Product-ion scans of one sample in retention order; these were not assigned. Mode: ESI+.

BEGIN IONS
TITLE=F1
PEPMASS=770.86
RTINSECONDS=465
226.95 999
158.96 896
430.92 290
506.86 290
362.92 276
234.09 246
162.10 236
170.05 236
491.28 231
288.93 226
343.22 226
749.53 221
707.45 217
770.60 212
END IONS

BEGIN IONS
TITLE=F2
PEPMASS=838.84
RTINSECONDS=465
226.95 999
430.91 805
362.93 679
158.96 525
233.26 371
286.98 320
155.07 274
435.23 263
799.21 263
109.94 251
173.09 251
290.90 251
515.31 251
296.94 245
END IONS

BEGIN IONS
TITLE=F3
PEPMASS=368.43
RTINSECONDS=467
368.43 999
229.87 140
96.66 137
184.89 116
368.34 110
296.70 106
354.08 96
END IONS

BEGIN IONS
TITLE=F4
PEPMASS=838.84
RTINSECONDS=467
226.95 999
158.96 300
362.92 296
430.92 288
294.92 273
91.06 215
434.89 204
156.95 196
55.91 192
285.14 188
333.26 181
249.12 177
48.33 173
153.64 173
END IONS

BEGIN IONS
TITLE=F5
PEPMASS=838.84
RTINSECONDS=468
226.95 999
362.93 366
226.40 285
228.95 259
104.63 236
836.90 214
593.44 210
284.03 205
563.30 205
230.84 196
106.11 192
505.28 192
819.72 192
300.89 183
END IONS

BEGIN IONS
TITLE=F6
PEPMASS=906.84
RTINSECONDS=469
226.95 999
430.90 317
431.92 313
158.96 309
362.93 304
487.79 261
177.09 253
486.70 244
159.96 240
277.18 236
50.57 219
261.70 219
226.99 214
679.50 214
END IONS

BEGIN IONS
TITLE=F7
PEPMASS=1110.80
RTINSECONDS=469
226.95 999
498.89 366
362.93 276
829.13 271
720.25 266
848.23 257
139.76 247
392.27 247
430.91 247
748.89 247
433.20 243
625.91 214
361.23 209
749.09 209
END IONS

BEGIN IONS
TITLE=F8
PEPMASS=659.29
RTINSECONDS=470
659.28 999
495.26 62
657.58 62
391.16 54
583.24 54
362.88 46
520.79 46
639.44 45
647.06 45
133.00 43
391.22 43
324.57 42
330.15 42
653.20 42
END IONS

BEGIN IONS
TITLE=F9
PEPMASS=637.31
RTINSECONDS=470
581.25 999
337.02 844
393.08 640
525.18 521
582.25 473
637.30 307
147.12 254
526.17 190
148.12 184
261.00 168
158.96 159
469.12 129
226.95 119
583.25 116
END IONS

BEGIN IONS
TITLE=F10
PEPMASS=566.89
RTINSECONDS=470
226.95 999
532.86 464
158.96 443
158.98 297
108.45 292
263.20 292
107.63 281
166.13 259
191.10 259
406.21 259
158.43 254
295.12 243
371.22 243
503.27 243
END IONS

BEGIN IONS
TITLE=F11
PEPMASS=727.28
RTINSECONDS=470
659.29 999
660.29 390
685.44 290
661.29 129
252.88 90
727.56 73
380.26 66
474.30 63
686.44 63
659.82 62
660.37 58
429.73 56
147.12 55
301.14 55
END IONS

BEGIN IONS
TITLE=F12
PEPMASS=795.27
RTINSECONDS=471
659.29 999
660.29 249
661.28 177
659.37 127
792.51 97
793.00 86
727.33 85
578.15 78
791.52 72
667.39 70
793.60 70
662.34 69
317.10 67
320.87 67
END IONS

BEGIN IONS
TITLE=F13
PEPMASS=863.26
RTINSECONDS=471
226.95 999
158.96 975
659.28 971
660.30 364
310.93 288
677.31 264
727.27 228
158.40 220
659.21 220
68.73 212
728.43 208
861.09 204
94.70 196
591.84 192
END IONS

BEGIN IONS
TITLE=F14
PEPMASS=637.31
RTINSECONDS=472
581.24 999
525.18 711
337.02 704
393.09 581
582.24 320
147.12 300
338.02 221
158.96 176
526.18 176
637.32 172
226.95 171
151.02 167
163.01 151
239.05 135
END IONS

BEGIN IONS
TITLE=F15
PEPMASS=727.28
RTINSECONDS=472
659.29 999
660.29 610
685.44 297
661.31 123
660.35 104
232.09 96
174.80 95
158.97 91
538.82 88
390.89 77
662.33 77
686.41 76
140.40 74
534.06 71
END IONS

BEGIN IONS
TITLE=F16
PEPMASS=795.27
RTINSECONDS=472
659.29 999
660.28 315
226.95 128
158.98 108
480.31 108
795.57 100
550.10 99
320.10 95
689.49 95
371.17 93
470.83 93
289.15 91
470.80 91
261.12 87
END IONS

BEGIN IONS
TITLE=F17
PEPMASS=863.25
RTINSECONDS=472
226.95 999
659.29 545
659.38 522
158.96 513
660.29 422
594.39 266
160.96 247
700.33 247
136.03 238
818.87 238
438.17 225
768.72 225
224.05 211
520.81 211
END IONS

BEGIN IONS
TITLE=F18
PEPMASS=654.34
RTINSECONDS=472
337.03 999
581.24 992
582.25 729
226.95 467
633.44 467
468.14 416
228.97 394
520.95 394
586.62 394
446.34 379
638.33 365
393.09 343
527.24 335
161.09 328
END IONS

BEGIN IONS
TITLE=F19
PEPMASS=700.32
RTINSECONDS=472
659.29 999
660.29 450
226.95 248
158.97 69
661.29 65
298.91 44
391.16 44
677.30 43
698.46 41
659.47 39
390.79 39
700.00 39
90.98 37
653.92 37
END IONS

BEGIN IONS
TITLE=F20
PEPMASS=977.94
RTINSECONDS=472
226.95 999
430.92 643
362.92 590
227.95 469
294.94 424
659.25 416
249.15 409
311.26 386
851.77 386
344.20 371
345.16 363
947.59 363
211.10 356
638.75 348
END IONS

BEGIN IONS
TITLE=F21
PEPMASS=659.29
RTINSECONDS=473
659.28 999
158.96 193
385.17 163
439.20 158
391.15 153
583.15 151
549.99 143
140.96 135
181.08 135
452.82 135
533.63 130
252.87 125
351.21 125
323.92 123
END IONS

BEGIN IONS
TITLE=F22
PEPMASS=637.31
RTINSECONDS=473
226.95 999
337.02 759
158.96 724
581.26 479
338.02 454
637.39 326
147.12 296
393.09 285
445.12 285
634.90 270
227.95 255
525.18 255
90.98 250
254.98 250
END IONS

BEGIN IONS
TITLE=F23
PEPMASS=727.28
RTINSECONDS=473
685.43 999
686.44 700
659.28 513
324.92 326
226.96 320
660.29 320
687.44 310
688.44 299
162.95 278
727.08 267
138.07 262
667.60 262
435.02 256
253.88 246
END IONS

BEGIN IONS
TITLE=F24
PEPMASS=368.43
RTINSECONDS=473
368.42 999
69.81 237
345.02 237
210.09 226
149.13 203
147.14 198
324.33 158
257.19 141
227.13 130
156.50 96
156.96 96
157.18 96
156.90 79
157.27 68
END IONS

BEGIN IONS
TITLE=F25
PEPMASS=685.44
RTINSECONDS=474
685.44 999
158.97 245
230.92 201
286.02 192
683.62 179
671.68 170
415.40 166
543.27 166
163.07 160
356.29 160
525.85 160
85.22 154
618.41 148
353.26 145
END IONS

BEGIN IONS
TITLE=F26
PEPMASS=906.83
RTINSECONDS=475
226.95 999
158.96 487
430.92 352
294.94 323
362.92 288
873.09 192
226.98 185
903.18 181
725.50 174
875.07 164
200.95 149
54.46 146
135.00 142
491.35 142
END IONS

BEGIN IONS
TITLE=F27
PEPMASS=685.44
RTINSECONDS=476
685.43 999
683.61 305
682.94 219
280.88 209
116.91 193
230.93 183
682.42 183
655.68 179
671.18 179
217.08 173
621.41 173
372.22 169
662.42 169
301.21 166
END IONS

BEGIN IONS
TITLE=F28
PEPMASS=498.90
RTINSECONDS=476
158.96 999
497.32 510
60.45 306
162.95 295
176.97 274
159.10 258
101.06 236
207.17 236
321.21 236
385.31 236
431.28 220
354.11 215
67.27 210
263.21 210
END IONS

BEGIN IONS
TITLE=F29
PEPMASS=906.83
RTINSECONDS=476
226.95 999
362.93 743
498.90 437
207.37 409
430.92 392
216.58 329
772.70 318
158.96 312
189.08 295
472.82 272
615.24 272
842.59 272
180.08 261
705.25 261
END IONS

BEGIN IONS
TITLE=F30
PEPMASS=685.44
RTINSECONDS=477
685.44 999
343.23 329
644.29 322
683.64 301
379.76 224
643.29 224
682.44 200
682.10 193
645.28 183
388.30 180
174.17 173
263.12 173
553.34 173
137.06 169
END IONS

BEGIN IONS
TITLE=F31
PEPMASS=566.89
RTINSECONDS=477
226.95 999
158.96 955
90.98 277
414.86 238
251.12 233
227.95 224
478.26 220
70.89 216
352.78 207
262.92 202
564.59 202
199.06 198
431.31 198
485.92 198
END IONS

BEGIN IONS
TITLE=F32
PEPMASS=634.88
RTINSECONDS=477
226.95 999
158.96 770
610.91 269
212.76 241
330.88 241
227.95 237
629.00 213
60.99 209
294.96 209
621.36 209
500.36 197
362.92 194
575.37 194
599.39 194
END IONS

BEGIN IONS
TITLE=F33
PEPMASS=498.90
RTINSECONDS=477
226.95 999
158.96 794
245.80 403
280.93 371
229.03 359
394.27 320
366.91 314
178.99 301
369.12 295
69.96 282
248.94 275
164.32 269
298.92 269
143.45 256
END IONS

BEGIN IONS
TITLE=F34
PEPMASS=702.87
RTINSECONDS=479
226.95 999
158.96 293
138.04 255
405.18 238
321.17 234
363.31 225
53.07 221
132.99 217
702.81 217
687.55 213
301.16 208
505.35 208
94.81 204
639.55 200
END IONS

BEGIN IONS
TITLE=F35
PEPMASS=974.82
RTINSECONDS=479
226.95 999
294.93 550
362.92 492
430.91 343
158.96 333
108.95 309
399.17 309
113.72 251
588.37 251
797.33 251
96.92 241
181.11 236
312.92 232
602.78 232
END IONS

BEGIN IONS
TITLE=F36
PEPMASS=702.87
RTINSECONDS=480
226.95 999
158.96 526
227.95 241
701.15 209
285.19 203
210.40 174
227.00 174
423.08 168
700.95 168
184.08 162
278.14 152
189.34 149
359.25 149
220.93 146
END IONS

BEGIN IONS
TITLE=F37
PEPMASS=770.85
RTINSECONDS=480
226.95 999
158.96 263
430.91 248
92.02 197
362.92 168
307.15 155
723.97 155
82.24 147
108.08 135
725.24 135
467.47 132
291.20 126
767.56 126
557.49 123
END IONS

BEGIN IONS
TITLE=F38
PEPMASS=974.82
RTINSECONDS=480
226.95 999
430.91 543
362.93 424
158.97 315
105.00 260
722.25 260
181.03 255
128.96 251
627.34 246
430.25 224
558.79 224
654.77 224
95.49 210
198.95 210
END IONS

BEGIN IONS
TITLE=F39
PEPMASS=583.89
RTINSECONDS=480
583.90 999
305.10 454
158.96 369
133.98 361
255.24 340
244.88 333
112.39 312
240.91 312
243.95 312
263.12 312
518.36 312
576.03 312
319.15 305
548.85 305
END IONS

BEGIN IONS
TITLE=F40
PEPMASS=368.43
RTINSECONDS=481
368.42 999
325.32 191
78.88 180
102.19 174
119.41 168
368.29 168
368.51 48
END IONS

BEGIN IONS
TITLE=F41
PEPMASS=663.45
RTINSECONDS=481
439.18 999
495.26 999
383.13 958
639.40 944
158.13 876
405.32 848
279.20 780
333.28 766
185.89 684
473.31 671
493.41 671
663.44 671
327.07 657
660.56 657
END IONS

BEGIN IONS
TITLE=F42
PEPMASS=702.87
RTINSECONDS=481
158.96 999
226.95 995
700.96 315
702.56 280
46.38 245
556.12 245
529.26 232
166.14 228
425.15 223
373.00 219
116.46 215
226.13 215
269.22 215
143.12 210
END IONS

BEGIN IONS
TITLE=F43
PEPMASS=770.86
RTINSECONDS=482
226.95 999
158.96 427
362.93 389
117.09 158
65.46 147
109.00 147
401.35 144
373.37 139
362.72 136
156.49 130
331.26 128
430.95 128
447.30 128
709.39 128
END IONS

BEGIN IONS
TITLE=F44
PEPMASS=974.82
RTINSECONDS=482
430.91 999
158.96 939
226.95 913
362.93 827
227.00 525
264.24 517
228.90 508
501.19 491
108.13 448
359.17 439
431.90 405
406.87 396
588.82 396
720.68 396
END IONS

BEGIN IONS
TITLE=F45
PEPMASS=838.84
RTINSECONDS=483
226.95 999
430.92 329
362.92 322
158.96 292
94.13 236
154.07 189
345.20 186
158.91 176
106.45 169
703.43 169
173.08 163
366.90 163
84.90 159
230.01 159
END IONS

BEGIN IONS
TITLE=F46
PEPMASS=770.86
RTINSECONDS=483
226.95 999
430.92 297
362.92 225
90.97 174
158.96 167
594.56 167
745.50 167
275.23 164
488.85 164
763.46 164
155.81 157
242.94 150
415.33 150
770.65 150
END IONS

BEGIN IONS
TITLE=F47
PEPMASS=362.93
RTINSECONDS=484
158.96 999
201.89 460
187.97 367
200.08 367
226.96 367
241.15 351
90.98 343
188.98 312
97.71 297
283.87 289
252.22 203
361.27 180
252.25 101
END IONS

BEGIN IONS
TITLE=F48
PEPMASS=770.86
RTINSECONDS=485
226.95 999
158.96 254
159.00 184
362.92 179
525.85 160
223.09 152
308.96 144
355.89 144
167.15 138
294.94 138
409.90 133
91.14 130
655.98 127
121.87 125
END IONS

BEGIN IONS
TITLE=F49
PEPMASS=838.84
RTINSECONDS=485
226.95 999
158.96 313
430.91 267
362.92 239
294.94 229
71.80 140
152.77 136
362.97 131
108.93 124
199.75 124
149.74 122
428.23 122
520.89 122
288.91 119
END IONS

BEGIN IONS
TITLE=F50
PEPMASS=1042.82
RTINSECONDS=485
226.95 999
362.93 598
294.94 497
158.96 480
430.91 429
498.90 390
86.86 372
441.39 350
634.86 310
365.18 282
288.82 277
841.74 265
713.72 260
903.77 260
END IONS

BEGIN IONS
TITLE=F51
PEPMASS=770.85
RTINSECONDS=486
226.95 999
158.97 234
294.95 154
362.94 139
770.70 138
333.16 93
746.14 91
752.65 90
103.56 86
143.37 83
271.98 82
224.17 78
749.49 78
436.29 77
END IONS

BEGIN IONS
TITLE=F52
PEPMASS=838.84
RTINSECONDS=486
226.95 999
362.92 323
158.96 241
128.30 169
115.37 135
294.99 135
317.69 131
52.66 120
195.30 118
250.12 118
188.02 112
570.45 106
838.67 101
128.70 99
END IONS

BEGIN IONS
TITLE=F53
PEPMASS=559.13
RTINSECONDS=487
559.13 999
557.34 314
559.45 297
354.84 240
140.96 218
248.54 218
135.08 214
427.32 214
559.18 214
293.13 205
289.01 196
190.05 192
400.87 192
552.96 183
END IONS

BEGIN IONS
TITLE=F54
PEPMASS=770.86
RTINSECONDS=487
226.95 999
158.96 282
362.92 244
655.02 152
363.92 142
265.96 130
770.68 126
396.23 121
432.38 121
207.43 116
49.46 109
175.26 109
246.52 109
212.83 107
END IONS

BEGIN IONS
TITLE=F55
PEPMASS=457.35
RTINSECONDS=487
457.35 999
217.04 311
178.92 259
192.18 235
400.98 229
125.06 212
457.16 206
251.96 194
457.40 182
243.62 176
387.33 176
443.36 170
115.06 165
391.20 165
END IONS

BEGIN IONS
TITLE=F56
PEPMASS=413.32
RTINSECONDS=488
413.32 999
122.95 246
282.88 241
277.07 230
413.35 230
413.18 195
283.87 190
350.98 179
347.21 174
359.95 164
63.97 154
371.15 154
111.87 133
343.22 128
END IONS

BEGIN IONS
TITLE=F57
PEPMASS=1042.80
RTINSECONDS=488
226.95 999
430.91 288
498.90 276
158.96 213
362.93 207
429.50 167
759.79 158
1039.83 158
225.20 155
304.17 155
218.52 153
244.83 138
521.14 135
796.97 135
END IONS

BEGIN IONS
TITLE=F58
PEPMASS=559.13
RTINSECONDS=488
559.13 999
230.93 393
222.91 366
557.43 344
538.87 328
559.45 306
162.94 300
201.16 300
559.50 300
345.23 279
389.26 273
505.35 273
559.39 273
162.43 268
END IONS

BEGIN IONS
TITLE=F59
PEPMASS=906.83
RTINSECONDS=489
226.95 999
430.90 307
158.96 270
294.93 213
362.14 213
563.28 202
618.49 195
872.60 195
212.05 191
228.96 188
569.46 184
227.96 180
275.09 177
105.51 173
END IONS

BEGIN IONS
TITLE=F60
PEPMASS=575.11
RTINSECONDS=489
158.96 999
575.42 557
103.33 463
575.37 436
371.16 369
147.61 355
573.43 349
573.40 342
572.40 335
219.21 329
440.23 329
488.85 329
540.37 322
237.22 315
END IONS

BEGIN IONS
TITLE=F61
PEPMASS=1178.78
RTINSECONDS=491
226.95 999
362.92 709
541.38 290
106.95 280
362.96 269
87.26 248
441.26 248
879.77 248
363.95 243
329.23 238
473.78 233
606.72 233
756.70 228
365.12 223
END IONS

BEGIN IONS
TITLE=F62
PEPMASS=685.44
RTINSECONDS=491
685.44 999
226.95 155
683.55 118
322.98 115
177.05 113
683.43 113
162.94 111
250.97 105
255.01 104
69.92 100
147.83 100
284.15 98
662.08 98
683.61 98
END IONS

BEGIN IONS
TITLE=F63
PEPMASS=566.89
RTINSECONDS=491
158.96 999
226.95 888
66.55 261
509.36 197
90.98 194
351.13 194
162.94 190
561.35 178
159.37 174
546.66 174
563.38 166
158.11 158
565.37 150
230.92 146
END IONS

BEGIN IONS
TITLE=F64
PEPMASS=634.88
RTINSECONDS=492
226.95 999
158.96 546
310.31 302
387.25 297
55.26 283
158.84 268
159.97 263
485.27 258
276.95 253
227.08 249
632.42 249
174.85 234
390.91 229
592.76 229
END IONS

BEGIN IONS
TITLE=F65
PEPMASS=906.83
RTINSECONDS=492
226.95 999
362.92 527
430.92 229
138.79 181
158.96 162
874.61 148
125.73 142
710.90 142
759.59 142
724.75 140
466.80 137
235.24 131
203.07 128
241.15 128
END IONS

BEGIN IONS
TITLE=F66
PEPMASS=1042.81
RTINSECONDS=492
226.95 999
158.96 421
362.92 268
741.79 258
430.91 251
881.76 237
202.99 212
464.20 195
643.34 195
235.24 191
124.00 188
524.83 174
691.27 174
282.07 164
END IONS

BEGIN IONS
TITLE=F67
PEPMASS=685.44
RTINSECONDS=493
685.43 999
158.96 247
135.00 201
683.64 163
311.30 153
155.99 148
682.46 148
122.10 140
685.05 140
598.13 138
662.70 138
685.51 133
441.16 125
573.50 125
END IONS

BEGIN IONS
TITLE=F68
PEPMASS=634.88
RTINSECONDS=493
226.95 999
158.96 862
294.94 295
487.33 229
233.16 210
209.11 203
227.96 203
386.06 192
582.28 188
598.90 188
140.96 181
368.05 181
416.33 181
142.13 177
END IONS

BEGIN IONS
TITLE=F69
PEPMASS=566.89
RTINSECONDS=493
226.95 999
158.96 631
63.32 323
461.31 288
544.66 282
155.04 267
315.09 252
564.85 252
563.85 247
523.27 242
532.36 242
227.96 237
191.15 232
269.25 222
END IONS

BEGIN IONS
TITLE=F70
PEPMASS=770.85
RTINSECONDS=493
226.95 999
158.96 264
362.93 244
227.95 236
750.05 164
430.91 158
182.19 155
193.08 155
569.91 150
768.80 144
390.85 142
767.62 139
210.48 136
406.31 136
END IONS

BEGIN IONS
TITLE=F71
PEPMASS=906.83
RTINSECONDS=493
226.95 999
362.92 554
430.92 438
371.17 355
158.96 239
467.49 219
375.18 202
284.27 189
622.93 189
872.57 173
283.27 169
842.52 169
427.37 159
294.94 156
END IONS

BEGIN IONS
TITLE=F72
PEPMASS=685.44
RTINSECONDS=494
685.44 999
685.59 157
654.41 116
683.12 115
129.18 105
683.52 100
162.95 98
80.15 95
682.13 92
371.17 90
630.41 88
592.89 85
90.97 84
263.67 84
END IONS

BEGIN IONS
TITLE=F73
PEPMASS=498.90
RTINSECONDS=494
158.96 999
90.98 271
46.70 222
174.56 213
496.43 213
77.32 209
371.16 200
496.30 200
499.24 195
184.89 191
150.10 186
415.37 186
137.06 182
230.05 182
END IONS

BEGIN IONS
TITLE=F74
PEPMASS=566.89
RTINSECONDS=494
158.96 999
226.95 716
546.36 292
497.36 233
111.11 228
58.52 224
129.09 219
230.93 219
277.18 214
535.68 196
161.02 192
221.65 192
489.31 192
294.93 187
END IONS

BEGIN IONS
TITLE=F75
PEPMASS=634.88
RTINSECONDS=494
226.95 999
158.96 680
517.41 262
612.92 262
419.37 257
158.99 252
90.98 238
193.11 238
240.91 233
357.25 233
364.08 233
609.75 233
151.85 219
155.14 219
END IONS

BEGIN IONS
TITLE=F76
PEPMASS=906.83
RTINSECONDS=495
226.95 999
362.93 384
430.91 353
158.96 319
126.09 266
278.84 209
872.33 205
686.33 194
248.69 190
844.59 186
872.59 186
439.17 182
647.35 182
193.08 179
END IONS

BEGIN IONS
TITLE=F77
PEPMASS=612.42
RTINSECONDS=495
612.41 999
226.95 253
107.91 232
282.04 228
563.95 228
335.23 220
131.11 212
158.97 212
301.21 204
556.56 204
309.19 200
335.33 188
411.31 184
248.16 179
END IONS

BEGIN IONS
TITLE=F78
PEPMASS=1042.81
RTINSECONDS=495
226.95 999
302.21 526
498.95 473
177.10 393
123.04 380
269.89 366
383.21 353
333.23 333
228.95 326
461.16 320
435.26 313
691.50 313
175.05 300
438.18 300
END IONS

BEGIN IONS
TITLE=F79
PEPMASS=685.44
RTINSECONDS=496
685.44 999
682.46 36
685.63 32
123.05 28
281.06 28
685.56 27
628.28 27
60.33 26
399.33 26
626.54 25
153.79 24
497.29 24
626.73 24
264.90 24
END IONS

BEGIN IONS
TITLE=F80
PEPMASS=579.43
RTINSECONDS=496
301.21 999
183.07 446
302.21 403
577.39 301
315.15 290
577.40 285
497.27 274
227.19 263
155.04 258
449.35 258
579.47 258
247.18 252
225.07 236
248.16 236
END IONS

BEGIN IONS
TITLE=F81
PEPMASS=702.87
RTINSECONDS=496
226.95 999
702.61 349
158.97 302
699.96 286
74.21 270
699.41 247
226.05 239
699.61 223
91.77 219
477.77 215
275.07 212
701.00 204
194.05 200
148.79 196
END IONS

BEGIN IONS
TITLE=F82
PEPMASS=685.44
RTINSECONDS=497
685.44 999
685.57 133
683.63 110
683.46 69
556.09 68
252.88 61
264.12 61
265.17 61
667.79 59
325.13 57
427.35 57
681.75 57
56.68 55
230.37 53
END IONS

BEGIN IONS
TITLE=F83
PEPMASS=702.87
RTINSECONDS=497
226.95 999
158.96 289
362.93 192
186.13 189
433.36 163
90.17 160
558.10 157
496.06 152
699.48 152
686.63 149
123.76 146
529.07 146
699.69 143
700.65 143
END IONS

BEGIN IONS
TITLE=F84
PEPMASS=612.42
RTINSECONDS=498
612.41 999
131.07 403
476.45 287
200.95 265
371.03 265
293.36 260
143.71 248
286.85 243
502.89 243
283.26 232
593.85 232
304.16 226
357.08 226
402.97 226
END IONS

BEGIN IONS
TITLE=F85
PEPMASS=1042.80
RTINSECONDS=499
226.95 999
362.93 799
430.91 584
158.96 423
294.93 393
498.90 366
301.21 349
377.23 227
210.13 222
408.33 218
566.88 214
245.00 209
302.22 205
57.92 201
END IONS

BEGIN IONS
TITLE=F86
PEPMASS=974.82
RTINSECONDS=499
226.95 999
158.96 554
362.93 342
430.91 327
507.17 187
296.38 166
443.17 152
463.85 152
216.93 149
443.35 149
301.21 146
481.92 138
498.82 135
242.97 132
END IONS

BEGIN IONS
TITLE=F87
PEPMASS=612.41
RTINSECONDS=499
612.42 999
255.23 531
610.40 288
158.98 274
270.96 270
153.13 257
109.63 248
149.05 230
366.81 220
256.24 216
609.36 216
502.32 211
155.95 207
609.75 198
END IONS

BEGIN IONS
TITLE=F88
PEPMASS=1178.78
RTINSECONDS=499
430.92 999
226.95 723
146.12 420
261.06 313
301.21 303
574.20 292
135.02 282
566.90 282
48.81 276
361.81 276
228.94 244
363.93 244
967.66 239
566.86 234
END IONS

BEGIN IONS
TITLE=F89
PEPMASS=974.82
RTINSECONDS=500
226.95 999
158.96 605
430.91 514
498.89 378
362.92 247
431.90 243
909.68 235
183.10 207
306.16 203
95.20 191
578.26 191
839.45 187
970.32 183
264.70 179
END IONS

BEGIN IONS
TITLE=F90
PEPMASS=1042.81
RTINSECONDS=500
226.95 999
430.92 431
362.93 427
158.96 308
556.29 228
208.87 221
501.28 214
434.89 210
162.01 192
712.44 185
362.97 181
801.47 177
172.55 174
46.44 170
END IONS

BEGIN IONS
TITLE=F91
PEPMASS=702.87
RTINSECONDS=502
226.95 999
158.96 778
362.93 230
702.48 204
672.44 165
198.19 157
50.57 154
438.81 154
680.43 140
700.82 140
92.42 137
311.36 134
517.42 134
698.96 134
END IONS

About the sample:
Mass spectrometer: maXis
Run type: blank
Project: ICBG Stuffs Upload
